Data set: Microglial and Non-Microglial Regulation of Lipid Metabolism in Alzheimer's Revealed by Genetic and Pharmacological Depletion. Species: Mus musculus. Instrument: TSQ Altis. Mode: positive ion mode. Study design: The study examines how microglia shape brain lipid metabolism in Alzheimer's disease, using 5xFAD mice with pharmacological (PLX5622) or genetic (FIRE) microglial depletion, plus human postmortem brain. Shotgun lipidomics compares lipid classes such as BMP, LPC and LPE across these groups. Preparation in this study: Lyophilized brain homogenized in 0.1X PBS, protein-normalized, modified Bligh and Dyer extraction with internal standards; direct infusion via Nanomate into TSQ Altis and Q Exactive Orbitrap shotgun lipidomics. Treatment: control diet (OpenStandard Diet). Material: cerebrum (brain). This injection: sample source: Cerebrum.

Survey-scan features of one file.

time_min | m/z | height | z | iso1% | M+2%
0.12 | 963.9 | 1.6e5 | - | - | -
0.17 | 608.7 | 1.2e5 | - | - | -
0.20 | 639.7 | 1.0e5 | - | - | -
0.22 | 699.9 | 1.6e5 | - | - | -
0.23 | 544.7 | 1.6e5 | - | - | -
0.23 | 609.8 | 1.4e5 | - | - | -
0.25 | 556.2 | 1.4e5 | - | - | -
0.25 | 990.2 | 1.3e5 | - | - | -
0.27 | 873.2 | 1.4e5 | - | - | -
0.28 | 538.9 | 1.2e5 | - | - | -
0.35 | 881.1 | 1.4e5 | - | - | -
0.37 | 672.2 | 1.7e5 | - | - | -
0.37 | 624.1 | 1.6e5 | - | - | -
0.37 | 554.1 | 1.3e5 | - | - | -
0.37 | 592.2 | 1.3e5 | - | - | -
0.43 | 556.3 | 1.4e5 | - | - | -
0.45 | 563.9 | 1.3e5 | - | - | -
0.47 | 542.2 | 1.4e5 | - | - | -
0.48 | 690.3 | 1.6e5 | - | - | -
0.52 | 935.3 | 1.6e5 | - | - | -
0.53 | 567.8 | 1.5e5 | - | - | -
0.58 | 572.8 | 1.6e5 | - | - | -
0.60 | 539.1 | 1.4e5 | - | - | -
0.72 | 553.8 | 1.4e5 | - | - | -
0.77 | 721.0 | 1.6e5 | - | - | -
0.82 | 625.0 | 1.3e5 | - | - | -
0.82 | 500.4 | 1.1e5 | - | - | -
0.83 | 650.1 | 1.6e5 | - | - | -
0.83 | 556.5 | 1.4e5 | - | - | -
0.83 | 539.9 | 1.3e5 | - | - | -
0.87 | 594.6 | 1.7e5 | - | - | -
0.90 | 552.3 | 1.6e5 | - | - | -
0.90 | 639.9 | 1.6e5 | - | - | -
0.94 | 671.9 | 1.3e5 | - | - | -
0.95 | 564.4 | 1.6e5 | - | - | -
0.97 | 636.0 | 1.5e5 | - | - | -
0.97 | 592.3 | 1.3e5 | - | - | -
0.97 | 556.1 | 1.1e5 | - | - | -
0.99 | 650.4 | 1.7e5 | - | - | -
0.99 | 655.8 | 1.6e5 | - | - | -
0.99 | 512.3 | 1.6e5 | - | - | -
0.99 | 542.4 | 1.4e5 | - | - | -
5.02 | 650.2 | 1.3e5 | - | - | -
5.04 | 986.6 | 1.6e5 | - | - | -
5.06 | 995.0 | 1.6e5 | - | - | -
5.09 | 879.3 | 1.6e5 | - | - | -
5.09 | 998.4 | 1.5e5 | - | - | -
5.10 | 956.2 | 1.6e5 | - | - | -
5.10 | 966.5 | 1.5e5 | - | - | -
5.14 | 664.7 | 1.5e5 | - | - | -
5.14 | 684.9 | 9.9e4 | - | - | -
5.16 | 650.7 | 1.7e5 | - | - | -
5.16 | 690.0 | 1.5e5 | - | - | -
5.18 | 655.1 | 1.6e5 | - | - | -
5.18 | 967.4 | 1.4e5 | - | - | -
5.20 | 982.2 | 1.6e5 | - | - | -
5.20 | 671.1 | 1.1e5 | - | - | -
5.21 | 866.9 | 1.6e5 | - | - | -
5.22 | 955.0 | 1.7e5 | - | - | -
5.24 | 964.0 | 1.6e5 | - | - | -
5.24 | 609.0 | 1.6e5 | - | - | -
5.24 | 604.9 | 1.5e5 | - | - | -
5.24 | 686.2 | 1.4e5 | - | - | -
5.25 | 974.3 | 1.7e5 | - | - | -
5.25 | 608.1 | 1.5e5 | - | - | -
5.26 | 650.3 | 1.4e5 | - | - | -
5.28 | 979.3 | 1.6e5 | - | - | -
5.28 | 656.5 | 1.5e5 | - | - | -
5.29 | 948.6 | 1.7e5 | - | - | -
5.29 | 989.3 | 1.3e5 | - | - | -
5.34 | 713.1 | 1.6e5 | - | - | -
5.34 | 893.1 | 1.4e5 | - | - | -
5.34 | 606.1 | 1.2e5 | - | - | -
5.34 | 990.4 | 9.4e4 | - | - | -
5.36 | 958.1 | 1.6e5 | - | - | -
5.37 | 671.7 | 1.4e5 | - | - | -
5.38 | 937.9 | 1.5e5 | - | - | -
5.38 | 642.7 | 1.5e5 | - | - | -
5.40 | 639.9 | 1.6e5 | - | - | -
5.40 | 964.5 | 1.4e5 | - | - | -
5.41 | 927.0 | 1.7e5 | - | - | -
5.42 | 991.5 | 1.6e5 | - | - | -
5.42 | 666.2 | 1.5e5 | - | - | -
5.42 | 881.2 | 1.3e5 | - | - | -
5.44 | 921.9 | 1.6e5 | - | - | -
5.45 | 962.6 | 1.5e5 | - | - | -
5.45 | 607.8 | 1.5e5 | - | - | -
5.48 | 714.9 | 1.5e5 | - | - | -
5.49 | 886.4 | 1.6e5 | - | - | -
5.50 | 608.1 | 1.2e5 | - | - | -
5.52 | 606.0 | 1.3e5 | - | - | -
5.52 | 612.1 | 1.0e5 | - | - | -
5.54 | 964.8 | 1.6e5 | - | - | -
5.54 | 961.3 | 1.5e5 | - | - | -
5.57 | 904.2 | 1.5e5 | - | - | -
5.57 | 610.0 | 1.2e5 | - | - | -
5.60 | 966.3 | 1.6e5 | - | - | -
5.60 | 934.1 | 1.5e5 | - | - | -
5.60 | 650.3 | 1.5e5 | - | - | -
5.61 | 907.1 | 1.3e5 | - | - | -
